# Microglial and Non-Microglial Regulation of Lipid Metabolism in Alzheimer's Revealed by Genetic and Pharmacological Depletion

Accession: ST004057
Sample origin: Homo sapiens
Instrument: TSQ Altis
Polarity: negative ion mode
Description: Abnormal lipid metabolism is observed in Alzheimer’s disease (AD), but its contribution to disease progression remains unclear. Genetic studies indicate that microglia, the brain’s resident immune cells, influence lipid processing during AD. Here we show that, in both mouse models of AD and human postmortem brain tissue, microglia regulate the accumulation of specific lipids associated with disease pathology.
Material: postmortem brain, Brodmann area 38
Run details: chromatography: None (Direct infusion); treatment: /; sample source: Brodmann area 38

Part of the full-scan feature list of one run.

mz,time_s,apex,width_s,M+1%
732.3,47,3.7e4,6,-
929.2,47,3.6e4,8,-
711.9,47,6.9e4,10,-
932.7,47,6.7e4,34,72
717.2,47,6.3e4,6,-
671.9,47,5.0e4,21,-
612.7,47,4.9e4,7,-
829.7,47,4.5e4,6,-
978.3,47,3.3e4,8,-
773.3,48,1.3e5,6,-
803.7,48,5.9e4,35,-
644.7,48,5.4e4,18,-
956.0,48,3.8e4,6,-
952.2,48,2.6e4,6,-
739.8,49,8.0e4,5,-
712.4,49,7.0e4,24,-
879.7,49,4.8e4,20,-
828.3,49,4.4e4,13,-
650.0,50,7.2e4,11,-
980.9,50,5.7e4,10,-
674.2,50,5.1e4,21,-
654.3,50,4.9e4,11,-
611.7,50,4.4e4,14,-
831.2,50,4.3e4,5,-
865.2,50,4.1e4,4,-
982.6,50,3.7e4,7,-
989.8,50,3.0e4,3,-
665.1,51,5.5e4,10,-
881.4,51,4.6e4,14,-
653.3,51,4.0e4,6,-
759.7,51,9.2e4,6,-
692.7,51,5.8e4,6,-
696.8,51,5.3e4,5,-
671.4,51,5.3e4,13,-
963.2,51,5.0e4,5,-
610.6,51,4.7e4,6,-
973.6,51,4.4e4,10,-
704.0,51,4.3e4,5,-
937.8,51,3.7e4,7,-
856.3,51,3.1e4,6,-
936.3,51,2.7e4,3,-
976.1,51,2.5e4,5,-
730.5,52,1.2e5,34,-
810.1,52,1.0e5,7,69
737.7,52,7.3e4,9,-
804.2,52,6.8e4,4,-
626.4,52,6.1e4,10,-
689.1,52,5.3e4,8,-
705.4,52,5.3e4,10,-
632.7,52,3.9e4,4,-
636.4,52,2.7e4,6,-
682.2,53,7.3e4,5,-
615.8,53,5.3e4,25,-
608.5,53,4.9e4,8,-
960.4,53,3.8e4,17,-
760.6,54,1.0e5,38,-
685.7,54,8.5e4,5,-
830.7,54,5.4e4,6,-
803.2,54,5.2e4,9,-
693.0,54,5.0e4,6,-
878.4,54,4.9e4,6,-
827.0,55,5.5e4,6,-
708.0,55,5.3e4,6,-
798.3,55,5.0e4,9,-
854.4,55,4.6e4,9,-
992.4,55,3.4e4,10,-
906.8,55,1.1e5,8,-
736.7,55,7.1e4,6,-
966.2,56,2.2e4,4,-
948.2,57,1.6e4,4,-
733.4,58,7.3e4,5,65
